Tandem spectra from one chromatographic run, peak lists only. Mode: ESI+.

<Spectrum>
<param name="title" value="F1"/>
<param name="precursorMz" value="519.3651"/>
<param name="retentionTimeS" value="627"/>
<mzs>129.0685 163.1076 184.8876 218.9969 226.9579 260.1606 271.1853 276.1213 295.1141 300.8241 307.1021 347.2278 364.1926 407.2392 516.3682 517.3303 517.4689 519.3635</mzs>
<intensities>16 16 23 16 16 21 14 19 25 16 21 15 16 67 17 28 21 100</intensities>
</Spectrum>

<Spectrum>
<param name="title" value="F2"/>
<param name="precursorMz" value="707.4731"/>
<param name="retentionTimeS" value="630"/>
<mzs>81.0750 144.0629 260.1757 286.8196 301.1203 311.2984 351.2618 356.1445 446.7364 469.3045 507.8864 607.3896 652.4075 663.4777 704.8946 705.4494 705.8132 707.4732</mzs>
<intensities>17 14 14 15 13 16 13 13 13 16 13 22 22 16 17 13 14 100</intensities>
</Spectrum>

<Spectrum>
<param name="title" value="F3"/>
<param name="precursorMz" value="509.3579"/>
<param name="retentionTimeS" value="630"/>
<mzs>118.0901 123.1176 148.9812 175.0353 183.1023 184.9117 185.8850 227.1224 243.1945 246.1610 259.0893 261.0095 336.7904 397.2310 398.2393 465.3294 485.3520 509.3577</mzs>
<intensities>14 13 12 26 13 12 12 15 13 13 13 12 12 23 13 14 13 100</intensities>
</Spectrum>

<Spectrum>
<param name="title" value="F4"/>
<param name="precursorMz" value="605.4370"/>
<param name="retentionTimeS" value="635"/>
<mzs>115.0789 130.1594 176.0647 179.9075 182.1597 241.8576 276.9346 389.2711 391.2795 407.2770 409.2754 435.3127 446.7285 476.3338 525.9838 545.4273 603.4071 605.4411</mzs>
<intensities>20 18 20 18 18 18 19 18 42 35 20 36 21 19 18 19 41 100</intensities>
</Spectrum>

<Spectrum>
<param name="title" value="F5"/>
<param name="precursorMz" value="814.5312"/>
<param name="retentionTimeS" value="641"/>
<mzs>87.0443 90.9811 175.1315 200.1249 203.1236 204.1291 229.1411 233.1714 263.1812 302.2107 314.1945 316.2169 345.2291 685.5052 812.0579 812.5749 813.0266 814.5298</mzs>
<intensities>35 17 15 15 17 16 36 17 14 14 17 13 16 13 32 21 16 100</intensities>
</Spectrum>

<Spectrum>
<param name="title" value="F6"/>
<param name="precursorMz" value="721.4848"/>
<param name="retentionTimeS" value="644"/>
<mzs>86.0630 95.0981 187.9985 195.0030 215.1660 233.1694 252.8815 267.0902 270.9761 299.6877 341.1686 510.3456 577.5160 578.5221 661.4686 718.5487 719.5469 721.4869</mzs>
<intensities>18 17 18 44 17 18 18 26 20 17 21 20 81 34 23 20 18 100</intensities>
</Spectrum>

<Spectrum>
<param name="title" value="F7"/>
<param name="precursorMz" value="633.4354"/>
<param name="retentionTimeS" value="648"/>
<mzs>172.0389 175.0319 211.0825 268.1460 300.2003 402.9975 403.1970 410.1765 435.3191 461.2906 461.3205 491.3358 521.3066 522.3096 538.3329 630.5477 631.4742 633.4311</mzs>
<intensities>12 11 11 12 16 12 11 11 12 13 13 11 50 17 13 18 15 100</intensities>
</Spectrum>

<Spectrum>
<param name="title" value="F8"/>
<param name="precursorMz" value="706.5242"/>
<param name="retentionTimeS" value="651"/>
<mzs>157.1061 176.0662 199.1152 260.1754 305.0868 319.2123 369.7901 371.1579 439.1933 474.3052 482.2688 565.8422 594.3994 640.4349 663.4512 703.5070 704.4827 706.5228</mzs>
<intensities>16 22 16 17 15 16 15 16 21 15 18 15 28 15 16 43 32 100</intensities>
</Spectrum>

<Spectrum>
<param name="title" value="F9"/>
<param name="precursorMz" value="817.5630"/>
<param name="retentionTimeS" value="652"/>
<mzs>115.0831 203.1239 216.9276 221.1140 233.1721 237.8089 279.1353 293.1794 345.1968 367.2141 378.0236 432.2550 539.3387 814.5365 815.0317 815.5435 816.0532 817.5616</mzs>
<intensities>23 45 23 23 23 23 27 37 26 25 23 27 24 24 41 60 38 100</intensities>
</Spectrum>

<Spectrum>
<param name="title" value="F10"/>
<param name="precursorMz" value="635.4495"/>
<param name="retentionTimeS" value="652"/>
<mzs>88.1128 167.1025 175.0358 214.0737 219.1086 260.1633 266.1413 319.2831 344.7170 409.1860 411.1940 412.6765 450.2538 521.3109 523.3250 525.3271 633.4332 635.4477</mzs>
<intensities>4 5 4 4 4 4 4 5 4 4 5 4 4 12 18 5 58 100</intensities>
</Spectrum>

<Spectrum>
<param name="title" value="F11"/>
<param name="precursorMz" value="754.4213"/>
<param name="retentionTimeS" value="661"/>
<mzs>216.0764 216.9287 227.9561 254.0710 305.9554 314.0439 344.8497 384.7398 448.1605 449.1530 449.1830 596.2520 597.2482 639.3032 666.3284 685.3146 752.5028 754.4212</mzs>
<intensities>6 7 8 6 6 6 6 6 10 6 6 18 6 10 7 8 6 100</intensities>
</Spectrum>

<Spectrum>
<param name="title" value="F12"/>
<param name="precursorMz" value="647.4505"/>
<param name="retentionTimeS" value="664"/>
<mzs>149.0606 158.9657 190.1251 193.0480 211.0618 229.0721 286.1437 287.1485 378.2338 475.3015 476.3115 490.3626 491.3480 535.3242 536.3398 536.3594 587.4325 647.4502</mzs>
<intensities>14 8 11 10 25 22 9 8 11 10 9 10 8 19 8 7 17 100</intensities>
</Spectrum>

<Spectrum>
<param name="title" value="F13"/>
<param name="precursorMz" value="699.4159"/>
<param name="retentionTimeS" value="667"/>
<mzs>164.9279 176.0646 187.0760 200.1207 216.9219 226.9512 294.8784 461.2693 471.4866 488.3220 511.3604 565.5684 589.3090 645.3795 646.3704 685.4555 696.2871 699.4161</mzs>
<intensities>7 7 6 7 6 10 7 6 6 8 7 7 7 11 9 6 6 100</intensities>
</Spectrum>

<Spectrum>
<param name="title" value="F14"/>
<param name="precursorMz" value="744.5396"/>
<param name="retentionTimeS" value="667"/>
<mzs>120.9699 165.0198 216.9219 234.8904 242.2378 313.1605 417.2566 488.8669 560.8601 572.3821 577.5113 601.5130 628.2087 632.4256 668.9482 701.4076 742.5223 744.5359</mzs>
<intensities>10 9 9 9 10 9 9 10 11 11 9 10 11 9 11 9 30 100</intensities>
</Spectrum>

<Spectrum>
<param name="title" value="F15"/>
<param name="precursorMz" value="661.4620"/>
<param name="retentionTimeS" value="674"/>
<mzs>87.0467 249.1706 280.1956 288.1510 329.1222 331.1738 364.2826 392.9282 408.3261 468.8781 477.3162 497.1245 507.3174 510.5649 549.3405 550.3772 659.4507 661.4635</mzs>
<intensities>14 15 17 15 14 18 14 15 14 14 14 17 14 41 23 18 22 100</intensities>
</Spectrum>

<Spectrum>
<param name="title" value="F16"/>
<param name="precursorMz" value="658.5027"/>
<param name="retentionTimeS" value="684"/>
<mzs>176.0657 207.0614 216.9187 284.9083 320.1118 320.8679 371.2318 388.2537 432.2360 434.2506 544.3627 545.3675 546.3748 547.3820 549.3320 656.4868 656.8288 658.5031</mzs>
<intensities>3 4 4 4 6 3 3 3 8 4 15 5 16 8 5 48 3 100</intensities>
</Spectrum>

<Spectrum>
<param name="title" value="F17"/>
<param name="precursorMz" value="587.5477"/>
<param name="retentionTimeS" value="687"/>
<mzs>87.0464 147.0773 175.0156 176.0638 184.8895 188.9909 190.0473 216.9207 252.9875 257.9662 357.9050 361.2336 382.0914 451.8715 460.3327 461.7968 531.3106 587.5456</mzs>
<intensities>9 9 10 18 22 7 8 12 7 8 9 7 9 7 7 7 8 100</intensities>
</Spectrum>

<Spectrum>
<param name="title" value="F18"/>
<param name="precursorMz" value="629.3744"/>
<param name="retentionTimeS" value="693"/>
<mzs>89.0576 115.0746 132.9845 158.9605 176.0688 212.0106 226.9531 300.1417 376.9539 397.9412 491.2168 553.3315 608.5051 609.3902 617.6357 626.1127 627.2474 629.3755</mzs>
<intensities>5 5 5 5 5 5 10 5 5 5 6 4 5 5 5 5 5 100</intensities>
</Spectrum>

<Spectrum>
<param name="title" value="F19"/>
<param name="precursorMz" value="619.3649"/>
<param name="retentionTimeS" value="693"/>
<mzs>132.9868 158.9579 163.0085 175.0347 176.0683 200.9568 210.0498 216.9189 283.2657 286.9984 361.2955 531.4869 570.8661 580.9847 581.4736 616.5938 617.4003 619.3721</mzs>
<intensities>15 12 12 12 27 12 12 13 13 14 12 12 11 12 11 14 12 100</intensities>
</Spectrum>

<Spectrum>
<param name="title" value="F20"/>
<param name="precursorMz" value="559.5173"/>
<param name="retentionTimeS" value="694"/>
<mzs>124.9667 132.9894 158.9617 167.0412 169.0486 175.1114 200.9460 241.9291 257.9043 269.9988 289.0064 337.1663 344.3082 449.2821 450.2869 495.9170 515.3204 559.5202</mzs>
<intensities>9 9 10 15 11 10 10 9 10 9 9 9 10 14 12 9 25 100</intensities>
</Spectrum>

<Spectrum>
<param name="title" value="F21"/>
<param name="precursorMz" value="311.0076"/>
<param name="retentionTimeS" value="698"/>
<mzs>90.9986 107.9706 109.0275 146.0615 147.0636 159.0733 171.8277 172.0338 174.0555 175.0369 175.0665 176.0681 188.0711 197.0450 198.1236 199.1294 202.0848 309.1279</mzs>
<intensities>39 32 34 59 32 31 41 38 39 53 100 70 51 36 33 31 36 35</intensities>
</Spectrum>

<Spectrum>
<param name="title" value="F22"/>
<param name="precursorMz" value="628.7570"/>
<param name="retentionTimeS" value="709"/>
<mzs>101.0941 117.0874 165.9986 186.1261 229.1484 247.8286 288.7478 474.3233 528.1171 530.3748 530.4679 531.3729 560.8907 563.3605 586.4337 587.4378 588.4464 628.7532</mzs>
<intensities>9 10 11 24 12 10 10 9 10 44 11 13 10 11 100 55 13 15</intensities>
</Spectrum>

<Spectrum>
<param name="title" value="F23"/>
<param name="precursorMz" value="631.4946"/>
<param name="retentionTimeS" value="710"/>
<mzs>158.9650 167.0558 175.1368 342.2072 418.2438 435.4174 460.0221 474.3108 475.3148 476.3147 522.2819 530.3762 531.3846 586.4382 587.4481 588.4658 629.0964 629.4262</mzs>
<intensities>14 13 13 14 34 13 14 100 41 20 14 96 21 50 24 13 26 24</intensities>
</Spectrum>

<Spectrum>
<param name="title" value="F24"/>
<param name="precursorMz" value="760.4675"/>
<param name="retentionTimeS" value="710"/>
<mzs>135.1200 139.0792 161.0420 203.1320 237.0947 318.9342 359.0310 383.3054 413.9080 431.1058 506.2203 690.5166 712.3814 756.4905 756.9747 757.5645 757.8063 760.4679</mzs>
<intensities>17 18 19 16 15 15 16 20 15 16 17 17 15 18 17 30 15 100</intensities>
</Spectrum>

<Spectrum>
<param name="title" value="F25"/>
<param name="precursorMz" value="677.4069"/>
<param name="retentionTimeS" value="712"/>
<mzs>123.9414 135.0091 175.0342 226.9517 226.9871 256.9238 264.3242 270.9713 271.0011 298.0127 451.2215 474.9966 607.3857 674.4949 675.4039 675.4696 675.5222 677.4046</mzs>
<intensities>13 14 16 16 13 14 13 13 13 13 14 15 14 13 14 34 14 100</intensities>
</Spectrum>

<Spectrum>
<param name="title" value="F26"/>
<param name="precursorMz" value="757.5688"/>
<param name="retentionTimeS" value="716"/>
<mzs>158.9692 175.0607 185.1360 200.1146 203.1264 216.9251 226.9518 260.1748 339.9714 404.2506 415.1548 438.2846 466.9880 646.4597 753.5399 754.5352 755.5673 757.5696</mzs>
<intensities>6 6 6 7 6 10 7 9 7 7 6 7 8 10 8 7 6 100</intensities>
</Spectrum>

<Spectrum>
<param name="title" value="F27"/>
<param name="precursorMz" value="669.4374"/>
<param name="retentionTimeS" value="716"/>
<mzs>90.9767 134.0316 158.9611 188.1042 216.9243 226.9555 270.9771 294.9358 311.9333 312.9382 322.9373 333.0175 361.1588 467.2078 530.8398 586.4604 640.3984 669.4347</mzs>
<intensities>23 13 19 17 12 35 12 11 12 13 13 12 12 15 13 13 13 100</intensities>
</Spectrum>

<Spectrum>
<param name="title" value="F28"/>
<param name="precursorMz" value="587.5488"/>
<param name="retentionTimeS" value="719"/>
<mzs>90.9781 151.1464 158.9643 178.9702 200.9794 236.2330 254.9212 298.0344 337.1595 352.9447 418.2471 419.2472 459.3179 474.3133 475.3192 476.4162 486.3518 587.5502</mzs>
<intensities>16 21 27 13 13 14 14 13 13 17 19 23 17 38 15 16 13 100</intensities>
</Spectrum>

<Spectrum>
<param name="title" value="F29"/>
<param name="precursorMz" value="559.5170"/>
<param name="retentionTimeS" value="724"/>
<mzs>90.9774 155.0693 158.9659 159.0729 162.0512 176.0669 182.8951 184.8916 184.9845 194.0311 218.9258 226.9501 270.9654 299.3048 310.7687 516.3184 557.4350 559.5170</mzs>
<intensities>9 9 12 9 13 15 9 10 10 10 9 16 9 9 11 9 10 100</intensities>
</Spectrum>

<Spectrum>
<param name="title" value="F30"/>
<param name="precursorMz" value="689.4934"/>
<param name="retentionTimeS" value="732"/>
<mzs>121.0656 210.0576 216.9261 226.9505 284.8224 285.9475 314.0604 320.6793 401.9230 465.2505 506.3359 534.0131 577.3693 685.4318 686.0982 686.4303 687.5367 689.4926</mzs>
<intensities>17 15 35 30 14 14 15 14 17 15 14 15 32 25 14 18 16 100</intensities>
</Spectrum>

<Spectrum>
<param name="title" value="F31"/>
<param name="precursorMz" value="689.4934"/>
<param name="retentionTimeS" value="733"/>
<mzs>135.0297 158.9648 176.0692 205.1085 206.8946 216.9205 226.9514 226.9779 284.0246 352.8012 394.7577 487.3014 521.2460 577.3674 579.3667 686.8118 687.4298 689.4941</mzs>
<intensities>18 12 12 12 13 47 18 15 12 11 12 14 11 22 13 12 13 100</intensities>
</Spectrum>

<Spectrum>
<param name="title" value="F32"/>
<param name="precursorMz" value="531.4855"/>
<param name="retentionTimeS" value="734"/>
<mzs>90.9780 134.0200 135.0016 158.9650 176.0654 190.0475 226.9522 227.9548 296.8882 329.2495 331.1588 362.9439 397.1671 435.3883 481.2038 529.3489 529.4023 531.4844</mzs>
<intensities>11 9 9 34 15 9 29 10 11 9 12 10 9 9 9 9 9 100</intensities>
</Spectrum>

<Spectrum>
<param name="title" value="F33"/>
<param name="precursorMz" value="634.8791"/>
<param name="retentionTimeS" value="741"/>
<mzs>90.9968 158.9616 162.0545 174.0450 175.0351 176.0650 216.9462 224.0895 226.9544 302.9386 311.0576 362.9296 401.3241 409.1515 429.0220 433.0088 473.9384 633.2677</mzs>
<intensities>17 55 26 18 17 16 17 19 100 16 18 19 18 21 17 17 16 32</intensities>
</Spectrum>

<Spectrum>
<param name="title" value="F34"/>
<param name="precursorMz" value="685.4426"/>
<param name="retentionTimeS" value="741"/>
<mzs>145.0889 149.0740 216.9254 226.9528 239.0567 240.8913 241.0703 242.9288 243.0869 260.1664 261.1643 312.9045 326.9846 450.6541 483.1664 577.3716 683.4406 685.4376</mzs>
<intensities>25 29 41 49 83 27 49 26 27 24 29 24 23 24 24 36 29 100</intensities>
</Spectrum>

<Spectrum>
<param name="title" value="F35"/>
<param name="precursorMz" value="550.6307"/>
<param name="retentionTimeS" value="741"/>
<mzs>66.9694 158.9693 169.0538 172.0367 175.0299 176.8123 177.0688 218.9195 226.9575 282.2736 291.1225 311.2960 358.0880 359.2174 493.5559 548.3478 548.4595 550.6331</mzs>
<intensities>12 17 13 10 12 12 13 10 26 13 12 12 10 12 11 11 11 100</intensities>
</Spectrum>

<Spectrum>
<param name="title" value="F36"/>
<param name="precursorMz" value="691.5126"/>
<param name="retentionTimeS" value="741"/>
<mzs>216.9225 226.9500 236.9029 238.9574 241.0762 280.7191 335.2498 437.2918 465.2480 507.0055 523.0114 577.3771 578.3788 579.3855 580.3935 689.4968 689.5880 691.5135</mzs>
<intensities>8 19 5 5 5 5 5 5 7 5 5 9 6 16 8 35 7 100</intensities>
</Spectrum>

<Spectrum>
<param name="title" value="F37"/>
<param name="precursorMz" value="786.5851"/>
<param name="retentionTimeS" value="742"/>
<mzs>87.0467 157.1213 161.0200 184.9825 186.1225 216.9282 226.9499 237.1079 241.0670 273.9919 316.1937 443.3574 481.1711 584.4841 674.4612 675.4727 784.5641 786.5823</mzs>
<intensities>12 13 13 14 11 19 41 12 13 13 13 12 12 12 13 19 46 100</intensities>
</Spectrum>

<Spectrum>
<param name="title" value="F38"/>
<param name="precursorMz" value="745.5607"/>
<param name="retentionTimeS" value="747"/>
<mzs>99.0800 156.9842 176.1492 200.9514 218.9235 239.0525 261.1674 271.2183 308.1888 317.9351 347.0244 440.0149 459.3079 621.4465 633.4399 702.4478 703.4319 745.5585</mzs>
<intensities>12 12 13 13 12 13 13 14 13 13 12 14 13 13 18 17 19 100</intensities>
</Spectrum>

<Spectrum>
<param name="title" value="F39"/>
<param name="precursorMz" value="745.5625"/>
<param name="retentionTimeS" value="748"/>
<mzs>80.9483 195.0025 200.9571 216.9283 285.3246 313.9781 340.9819 355.0813 386.8418 409.0190 468.2045 633.4379 634.4303 689.4970 702.4440 725.0105 743.4919 745.5579</mzs>
<intensities>9 7 12 9 7 8 8 7 8 9 7 10 9 10 11 7 9 100</intensities>
</Spectrum>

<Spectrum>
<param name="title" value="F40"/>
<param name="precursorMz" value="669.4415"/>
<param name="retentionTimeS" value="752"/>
<mzs>106.9538 132.9896 158.9657 176.0626 184.0351 201.9592 226.9492 228.9587 298.0216 311.3094 369.0960 395.1083 400.9980 415.4408 585.5190 599.4789 665.9718 669.4414</mzs>
<intensities>13 11 26 11 12 14 48 12 15 22 13 12 12 11 12 12 12 100</intensities>
</Spectrum>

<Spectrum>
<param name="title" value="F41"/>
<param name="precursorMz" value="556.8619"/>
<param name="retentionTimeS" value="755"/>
<mzs>132.9870 162.9986 163.1535 205.1068 216.9276 218.9217 220.1194 221.1411 226.9488 227.9506 228.8699 237.2487 262.8440 354.8973 395.2300 477.9192 527.9008 530.8510</mzs>
<intensities>17 19 20 19 42 26 21 20 100 18 21 21 18 20 20 23 17 22</intensities>
</Spectrum>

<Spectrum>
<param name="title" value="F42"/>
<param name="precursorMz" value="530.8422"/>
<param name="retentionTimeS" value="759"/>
<mzs>90.9767 121.0926 156.9495 158.9626 162.0539 175.0350 176.0661 200.9506 226.9515 228.9302 256.9697 259.9226 269.0099 271.9982 403.2577 443.7804 507.8341 528.3762</mzs>
<intensities>10 13 11 29 10 10 11 12 100 10 11 13 12 10 11 12 13 10</intensities>
</Spectrum>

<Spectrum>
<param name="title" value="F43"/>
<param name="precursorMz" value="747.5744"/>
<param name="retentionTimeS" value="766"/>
<mzs>80.9481 87.0431 134.0205 216.9210 226.9517 371.1640 405.3076 446.8001 487.4485 537.4174 551.3860 570.3209 632.0414 633.4293 745.1280 745.5587 745.8228 747.5734</mzs>
<intensities>16 12 12 13 13 13 12 15 11 13 11 11 11 12 12 33 12 100</intensities>
</Spectrum>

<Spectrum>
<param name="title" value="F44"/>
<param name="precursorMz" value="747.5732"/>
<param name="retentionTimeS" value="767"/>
<mzs>158.9758 165.0432 226.9481 274.8845 400.2455 438.7986 467.2068 471.3366 537.3865 537.4319 590.3674 608.1924 633.4552 635.4645 636.2677 636.4765 745.5646 747.5759</mzs>
<intensities>12 12 21 12 14 11 13 12 18 11 12 13 12 19 10 10 54 100</intensities>
</Spectrum>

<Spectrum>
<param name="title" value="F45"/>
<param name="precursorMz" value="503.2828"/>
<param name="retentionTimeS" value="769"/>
<mzs>122.0697 130.1522 158.0215 172.9836 184.8912 198.0865 211.0675 216.9154 343.1713 364.0127 369.1242 371.1513 403.2438 434.9944 441.2818 457.2766 458.2786 503.2805</mzs>
<intensities>12 11 11 10 27 14 12 13 10 10 12 12 13 11 13 35 18 100</intensities>
</Spectrum>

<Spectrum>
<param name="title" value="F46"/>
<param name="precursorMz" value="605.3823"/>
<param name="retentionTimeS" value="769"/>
<mzs>90.0544 200.9534 221.0810 275.0480 339.1763 344.9671 355.0531 379.1019 380.2446 415.0453 498.3790 537.3967 538.3911 538.4883 539.4059 557.3895 593.4065 603.4087</mzs>
<intensities>10 9 9 10 10 9 9 12 10 10 9 100 27 10 12 9 13 20</intensities>
</Spectrum>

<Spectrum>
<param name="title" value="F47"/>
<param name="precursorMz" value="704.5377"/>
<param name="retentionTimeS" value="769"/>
<mzs>115.0743 149.1339 245.1208 259.1592 283.1813 298.0300 304.1497 322.1671 332.1451 369.9726 420.7712 434.3728 435.2876 462.2838 464.2743 518.9617 590.9103 591.3941</mzs>
<intensities>26 23 21 22 25 21 39 100 24 22 24 22 40 59 24 21 21 23</intensities>
</Spectrum>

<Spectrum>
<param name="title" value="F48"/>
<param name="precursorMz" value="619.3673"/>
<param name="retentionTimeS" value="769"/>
<mzs>133.8751 142.0514 186.1272 250.1754 267.0526 269.1456 277.9337 341.1929 364.2517 460.2865 464.0131 537.3840 573.3595 574.3896 616.5815 617.4019 617.7576 619.3620</mzs>
<intensities>14 14 13 12 13 15 12 13 12 11 11 23 16 11 26 11 13 100</intensities>
</Spectrum>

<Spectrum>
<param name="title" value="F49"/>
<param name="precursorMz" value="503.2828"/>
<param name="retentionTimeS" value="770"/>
<mzs>47.0016 107.9650 125.1351 138.1572 162.0554 168.8929 277.1590 341.2007 355.2858 411.2757 427.4940 437.2533 443.3141 457.2764 457.3574 458.2975 501.3363 503.2816</mzs>
<intensities>16 14 19 13 12 15 16 12 11 12 14 11 12 21 10 11 26 100</intensities>
</Spectrum>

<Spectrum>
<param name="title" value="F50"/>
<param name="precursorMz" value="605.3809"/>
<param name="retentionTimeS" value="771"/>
<mzs>230.1069 296.2039 303.6678 315.1825 401.8164 417.6661 433.4332 489.4025 537.3915 537.4498 538.3922 539.4028 539.4673 558.3010 562.4091 602.5510 603.4075 603.5226</mzs>
<intensities>8 10 8 7 8 12 9 10 100 11 26 18 15 10 8 12 55 8</intensities>
</Spectrum>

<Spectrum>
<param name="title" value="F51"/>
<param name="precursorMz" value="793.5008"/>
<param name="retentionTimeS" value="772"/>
<mzs>131.0344 158.9634 215.0528 226.9581 234.0936 237.8129 263.0927 298.0386 325.0645 423.2608 437.1848 506.3888 537.4016 538.3934 552.3729 678.4722 790.5714 793.4938</mzs>
<intensities>11 14 11 13 11 15 11 10 11 12 13 14 13 13 12 11 28 100</intensities>
</Spectrum>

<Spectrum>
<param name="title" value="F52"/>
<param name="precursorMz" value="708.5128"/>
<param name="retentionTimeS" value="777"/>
<mzs>260.1716 278.0704 350.1548 351.1664 371.1677 435.3010 436.9799 438.0735 495.2644 496.2723 551.3270 552.3335 607.3950 607.4670 608.3918 663.4561 664.4517 665.4503</mzs>
<intensities>16 18 22 15 20 19 14 14 54 18 46 32 74 19 57 100 40 21</intensities>
</Spectrum>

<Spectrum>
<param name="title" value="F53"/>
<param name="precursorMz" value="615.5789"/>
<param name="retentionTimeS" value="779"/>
<mzs>157.9691 162.9955 175.0318 176.0642 181.2320 211.0475 216.9215 218.9199 226.9532 263.1558 288.1879 311.3269 476.3369 549.1370 582.3644 593.9103 597.0735 615.5760</mzs>
<intensities>13 13 14 28 13 14 23 16 37 14 15 12 16 13 28 16 13 100</intensities>
</Spectrum>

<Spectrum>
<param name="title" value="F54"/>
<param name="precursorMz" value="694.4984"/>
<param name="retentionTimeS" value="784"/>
<mzs>226.9563 227.0007 255.1601 293.2058 314.2461 326.9779 337.7193 352.9005 354.9056 422.8930 551.5110 608.3919 663.4597 664.4705 682.8115 691.4814 692.4611 694.5043</mzs>
<intensities>19 15 13 13 18 13 14 13 16 13 14 14 100 19 18 21 14 23</intensities>
</Spectrum>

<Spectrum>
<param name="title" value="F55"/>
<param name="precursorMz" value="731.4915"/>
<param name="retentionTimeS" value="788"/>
<mzs>99.0839 184.0804 226.9510 429.4246 591.5361 592.5380 642.1521 663.4399 684.4778 685.4373 685.5106 686.4406 687.4420 688.4427 689.4420 690.7436 703.4451 728.4799</mzs>
<intensities>4 3 7 4 6 5 3 4 4 8 3 100 95 24 7 3 3 4</intensities>
</Spectrum>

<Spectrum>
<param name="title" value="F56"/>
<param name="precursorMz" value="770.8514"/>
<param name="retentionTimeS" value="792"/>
<mzs>90.9775 109.0792 111.0689 135.0047 164.0105 181.9608 184.0721 188.1016 226.9520 294.9380 311.9281 360.9249 362.9264 363.9244 430.9178 572.8383 686.4490 733.0317</mzs>
<intensities>10 10 6 6 6 6 8 6 100 14 6 6 27 9 24 6 6 6</intensities>
</Spectrum>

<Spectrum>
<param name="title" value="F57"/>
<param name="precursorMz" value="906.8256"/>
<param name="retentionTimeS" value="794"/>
<mzs>117.0920 140.0658 158.9694 226.9525 242.2864 243.2834 247.1209 343.8608 352.8942 362.9264 430.9141 431.9191 432.9299 498.8997 531.8393 566.8950 634.8757 739.4488</mzs>
<intensities>17 17 24 100 26 27 16 16 17 73 85 19 22 34 19 18 22 27</intensities>
</Spectrum>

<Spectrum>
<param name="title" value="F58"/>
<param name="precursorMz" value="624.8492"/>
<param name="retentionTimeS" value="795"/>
<mzs>80.9481 140.0755 158.9630 187.0946 200.9513 216.9252 218.1300 218.9141 226.9498 227.8694 228.8728 252.8750 291.8959 337.8937 360.7671 477.9971 504.7740 622.0293</mzs>
<intensities>13 14 37 18 26 22 15 22 100 14 14 12 12 14 13 13 13 13</intensities>
</Spectrum>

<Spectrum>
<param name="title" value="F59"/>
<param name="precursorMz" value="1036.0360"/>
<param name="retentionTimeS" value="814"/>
<mzs>49.9830 76.0644 115.0371 177.0126 485.9741 687.8614 749.7083 783.4066 785.7954 799.0579 808.5263 828.3111 832.6880 845.4079 873.8145 943.9871 944.9952 984.3359</mzs>
<intensities>18 14 28 12 15 15 20 12 24 20 14 13 13 16 14 100 26 18</intensities>
</Spectrum>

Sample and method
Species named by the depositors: Homo sapiens
MS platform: maXis
Preparation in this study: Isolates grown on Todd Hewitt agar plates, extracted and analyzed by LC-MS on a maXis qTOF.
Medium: Todd Hewitt agar
Material: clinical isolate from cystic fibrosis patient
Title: CF Strains Todd Hewitt Agar
Repository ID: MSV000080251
